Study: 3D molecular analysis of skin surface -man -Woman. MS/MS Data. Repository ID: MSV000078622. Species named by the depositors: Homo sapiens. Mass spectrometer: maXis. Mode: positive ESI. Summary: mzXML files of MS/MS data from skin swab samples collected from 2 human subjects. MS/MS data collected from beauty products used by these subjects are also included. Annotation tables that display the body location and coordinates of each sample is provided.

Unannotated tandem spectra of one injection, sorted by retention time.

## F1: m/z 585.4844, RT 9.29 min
	226.9545 | 100
	272.9862 | 57
	291.3200 | 46
	312.0042 | 44
	312.9895 | 47
	362.9220 | 51
	413.2625 | 51
	417.2305 | 48
	430.9079 | 49
	533.9477 | 57
	582.1550 | 72
	582.9330 | 66
	583.2790 | 58
	583.4664 | 58

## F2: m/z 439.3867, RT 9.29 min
	96.9374 | 19
	135.0033 | 18
	146.9674 | 18
	237.2009 | 19
	276.1547 | 27
	306.9051 | 22
	315.0029 | 28
	335.1959 | 26
	371.1613 | 39
	387.2373 | 23
	399.2920 | 25
	437.2341 | 100
	437.2883 | 20
	437.3590 | 30

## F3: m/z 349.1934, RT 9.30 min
	129.9853 | 82
	273.3051 | 67
	278.1655 | 69
	281.9283 | 100
	282.9616 | 78
	287.9101 | 89
	291.9555 | 53
	308.8878 | 58
	347.1328 | 62
	347.1692 | 98
	347.2626 | 100

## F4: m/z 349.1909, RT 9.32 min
	160.1413 | 94
	169.9487 | 9
	218.1750 | 78
	302.2169 | 85
	303.8067 | 100
	333.3152 | 56
	347.1034 | 100
	347.1330 | 85
	347.1996 | 46
	347.2628 | 54

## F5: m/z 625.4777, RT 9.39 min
	112.0529 | 19
	135.0072 | 16
	180.9570 | 17
	214.1504 | 22
	294.9471 | 18
	356.9187 | 16
	362.9384 | 16
	401.9456 | 25
	420.8786 | 30
	433.1673 | 17
	622.3446 | 16
	623.3594 | 27
	623.4124 | 15
	625.4718 | 100

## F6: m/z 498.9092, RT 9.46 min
	158.9652 | 21
	216.9254 | 10
	226.9520 | 100
	227.9597 | 10
	270.9849 | 10
	294.0030 | 17
	294.9422 | 9
	362.9319 | 10
	384.8610 | 12
	431.9171 | 10
	463.2751 | 10
	468.2953 | 11
	496.3383 | 13
	497.3140 | 14

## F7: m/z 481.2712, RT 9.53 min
	152.1137 | 76
	158.9650 | 61
	231.0571 | 65
	242.8642 | 63
	258.0951 | 75
	259.0133 | 82
	265.9702 | 69
	281.9786 | 100
	296.9030 | 76
	307.1768 | 71
	312.1173 | 90
	365.9439 | 82
	439.8138 | 61
	465.3670 | 63

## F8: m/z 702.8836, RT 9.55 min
	90.9784 | 23
	158.9654 | 29
	168.1586 | 21
	226.9547 | 44
	362.9352 | 21
	363.9270 | 16
	379.4462 | 19
	430.9118 | 100
	498.9047 | 19
	566.8902 | 18
	688.8095 | 24
	699.0201 | 20
	699.4028 | 22
	699.8310 | 16

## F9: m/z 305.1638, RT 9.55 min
	107.1020 | 100
	152.0696 | 64
	176.2077 | 89
	201.0326 | 80
	236.2461 | 70
	247.0780 | 73
	303.1198 | 71
	303.1588 | 66
	303.1900 | 73

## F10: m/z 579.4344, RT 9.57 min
	158.9626 | 29
	176.0651 | 42
	223.1293 | 32
	226.9509 | 100
	270.1959 | 34
	270.9717 | 41
	290.9232 | 35
	339.2560 | 45
	362.9280 | 33
	386.2244 | 37
	441.0878 | 33
	459.1853 | 35
	576.4089 | 38
	576.8840 | 52

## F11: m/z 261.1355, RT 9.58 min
	111.8611 | 7
	168.8922 | 6
	193.9914 | 7
	205.1187 | 4
	205.9488 | 2
	245.1520 | 1
	254.7496 | 2
	259.0775 | 10
	259.1137 | 11
	261.1330 | 100

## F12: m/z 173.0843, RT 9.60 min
	82.9695 | 42
	106.0337 | 35
	119.9597 | 34
	132.0831 | 33
	158.0956 | 29
	160.1135 | 100
	163.9406 | 24
	171.0712 | 43
	171.0954 | 32
